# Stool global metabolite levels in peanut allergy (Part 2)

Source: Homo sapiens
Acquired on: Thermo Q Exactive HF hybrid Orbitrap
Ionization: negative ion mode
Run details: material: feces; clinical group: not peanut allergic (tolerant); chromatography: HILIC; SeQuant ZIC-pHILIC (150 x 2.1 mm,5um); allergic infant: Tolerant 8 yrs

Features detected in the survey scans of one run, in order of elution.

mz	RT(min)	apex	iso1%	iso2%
301.093	6.51	6.5e4	-	-
222.077	6.51	6.5e4	-	-
210.077	6.51	6.2e4	-	-
211.072	6.51	5.8e4	-	-
189.040	6.51	5.7e4	-	-
130.087	6.51	4.8e4	-	-
230.067	6.51	4.5e4	-	-
171.066	6.51	4.5e4	-	-
261.134	6.51	4.4e4	-	-
162.076	6.51	4.3e4	-	-
246.098	6.51	4.3e4	-	-
277.050	6.51	4.0e4	-	-
100.003	6.51	4.0e4	-	-
346.130	6.51	3.9e4	-	-
227.025	6.51	3.8e4	-	-
301.165	6.51	3.6e4	-	-
240.087	6.53	2.3e5	-	-
235.082	6.53	2.1e5	21	-
136.081	6.53	1.8e5	-	-
210.126	6.53	1.3e5	-	-
197.045	6.53	1.2e5	-	-
252.034	6.53	1.0e5	-	-
251.078	6.53	6.9e4	-	-
150.056	6.53	6.7e4	-	-
210.088	6.53	6.3e4	-	-
145.050	6.53	6.3e4	-	-
235.118	6.53	5.5e4	-	-
245.603	6.53	5.4e4	-	-
267.124	6.53	4.9e4	-	-
114.055	6.53	4.8e4	-	-
315.127	6.53	4.7e4	-	-
123.901	6.53	4.4e4	-	-
203.092	6.53	4.4e4	-	-
87.008	6.53	3.9e4	-	-
93.000	6.53	3.9e4	-	-
111.019	6.53	3.8e4	-	-
72.992	6.53	3.7e4	-	-
146.081	6.53	3.6e4	-	-
232.119	6.53	3.5e4	-	-
288.080	6.53	3.5e4	-	-
176.092	6.53	3.4e4	-	-
128.034	6.53	3.3e4	-	-
207.087	6.55	1.1e5	-	-
87.059	6.55	7.4e4	-	-
156.030	6.55	5.4e4	-	-
88.039	6.55	5.2e4	-	-
102.063	6.55	4.8e4	-	-
169.050	6.55	4.7e4	-	-
136.583	6.55	4.2e4	-	-
127.039	6.55	3.5e4	-	-
82.953	6.57	1.8e5	-	-
208.061	6.57	1.4e5	14	-
143.071	6.57	1.1e5	-	-
190.018	6.57	9.0e4	-	-
158.094	6.57	7.6e4	-	-
170.045	6.57	7.1e4	-	-
131.071	6.57	5.9e4	-	-
180.033	6.57	5.4e4	-	-
149.027	6.57	4.3e4	-	-
196.061	6.57	4.2e4	-	-
106.041	6.57	4.0e4	-	-
103.998	6.57	3.4e4	-	-
191.056	6.59	2.2e5	-	-
73.040	6.59	1.3e5	-	-
136.081	6.59	9.3e4	-	-
198.040	6.59	7.6e4	-	-
266.103	6.59	7.0e4	-	-
115.039	6.59	5.4e4	-	-
171.077	6.59	4.9e4	-	-
202.072	6.59	4.7e4	-	-
84.950	6.59	4.5e4	-	-
149.027	6.59	4.3e4	-	-
254.103	6.59	3.9e4	-	-
98.024	6.59	3.7e4	-	-
191.001	6.62	2.4e5	-	-
181.050	6.62	1.1e5	-	-
174.113	6.62	7.8e4	-	-
213.088	6.62	7.6e4	-	-
145.050	6.62	7.6e4	-	-
166.050	6.62	5.5e4	-	-
216.051	6.62	5.2e4	-	-
109.029	6.62	4.8e4	-	-
230.103	6.62	4.6e4	-	-
139.040	6.62	4.4e4	-	-
212.056	6.62	4.0e4	-	-
240.051	6.62	3.8e4	-	-
156.041	6.62	3.8e4	-	-
261.098	6.62	3.5e4	-	-
73.040	6.64	7.6e4	-	-
93.000	6.64	6.6e4	-	-
163.061	6.64	4.5e4	-	-
91.054	6.64	4.4e4	-	-
168.066	6.64	4.0e4	-	-
113.024	6.64	3.8e4	-	-
195.077	6.64	3.5e4	-	-
314.124	6.67	1.5e5	-	-
143.034	6.67	4.6e4	-	-
135.073	6.67	4.2e4	-	-
147.066	6.69	1.1e5	-	-
107.060	6.69	8.6e4	-	-
215.067	6.69	6.2e4	-	-
180.033	6.69	4.9e4	-	-
127.039	6.69	3.9e4	-	-
186.077	6.72	1.1e5	-	-
191.020	6.72	6.2e4	-	-
106.042	6.72	4.1e4	-	-
93.000	6.74	4.7e4	-	-
80.964	6.74	4.2e4	-	-
257.082	6.76	5.8e4	-	-
171.077	6.76	5.6e4	-	-
137.024	6.76	5.5e4	-	-
133.050	6.76	5.5e4	-	-
102.063	6.76	3.9e4	-	-
114.019	6.76	3.7e4	-	-
94.996	6.76	3.7e4	-	-
175.061	6.78	1.5e5	-	-
245.093	6.78	1.4e5	-	-
236.056	6.78	1.3e5	15	-
144.066	6.78	1.2e5	-	-
187.109	6.78	7.2e4	-	-
193.072	6.78	7.0e4	-	-
255.135	6.78	6.9e4	-	-
177.040	6.78	4.7e4	-	-
202.144	6.78	4.4e4	-	-
113.024	6.78	4.3e4	-	-
243.098	6.78	3.8e4	-	-
204.033	6.78	3.8e4	-	-
73.040	6.80	1.3e5	-	-
135.073	6.80	4.0e4	-	-
271.584	6.80	3.7e4	-	-
129.055	6.80	3.5e4	-	-
142.050	6.82	1.6e5	-	-
167.035	6.82	6.3e4	-	-
156.029	6.82	5.5e4	-	-
186.040	6.82	5.4e4	-	-
119.034	6.82	5.3e4	-	-
195.065	6.82	5.0e4	-	-
171.139	6.82	4.8e4	-	-
80.964	6.82	4.6e4	-	-
114.935	6.82	4.0e4	-	-
138.055	6.82	3.6e4	-	-
96.976	6.82	3.5e4	-	-
162.076	6.82	3.5e4	-	-
194.947	6.84	1.6e5	-	-
103.039	6.84	1.1e5	-	-
201.088	6.84	1.0e5	-	-
145.050	6.84	6.5e4	-	-
95.979	6.84	4.9e4	-	-
143.071	6.84	4.2e4	-	-
127.039	6.84	4.0e4	-	-
141.055	6.84	3.9e4	-	-
193.054	6.84	3.7e4	-	-
546.150	6.84	3.4e4	-	-
195.045	6.87	1.8e5	-	-
137.024	6.87	7.8e4	-	-
90.970	6.87	6.2e4	-	-
79.956	6.87	3.4e4	-	-
219.123	6.89	1.7e5	13	-
158.094	6.89	1.0e5	-	-
143.034	6.89	9.2e4	-	-
439.067	6.89	7.4e4	-	-
123.901	6.89	6.4e4	-	-
144.102	6.89	6.4e4	-	-
201.113	6.89	5.2e4	-	-
234.098	6.89	4.4e4	-	-
249.098	6.89	3.9e4	-	-
193.050	6.89	3.7e4	-	-
158.065	6.89	3.5e4	-	-
243.062	6.91	2.2e5	9	-
158.094	6.91	1.2e5	-	-
103.039	6.91	1.2e5	-	-
317.197	6.91	9.5e4	-	-
101.024	6.91	9.3e4	-	-
212.056	6.91	6.3e4	-	-
130.087	6.91	4.6e4	-	-
119.034	6.91	4.5e4	-	-
112.052	6.91	3.7e4	-	-
206.996	6.93	1.9e5	-	-
73.017	6.93	1.1e5	-	-
115.076	6.93	1.0e5	-	-
156.030	6.93	8.0e4	-	-
195.996	6.93	7.1e4	-	-
291.109	6.93	7.1e4	-	-
87.059	6.93	6.2e4	-	-
137.024	6.93	5.7e4	-	-
188.056	6.93	5.2e4	-	-
238.108	6.93	4.1e4	-	-
324.023	6.95	1.5e5	-	-
121.029	6.95	1.1e5	-	-
164.035	6.95	9.6e4	-	-
183.041	6.95	4.8e4	-	-
187.061	6.95	4.8e4	-	-
113.024	6.95	4.4e4	-	-
162.059	6.95	3.8e4	-	-
195.047	6.98	1.5e5	-	-
135.045	6.98	7.7e4	-	-
143.034	6.98	6.6e4	-	-
149.060	6.98	6.2e4	-	-
206.103	6.98	5.8e4	-	-
110.024	6.98	5.2e4	-	-
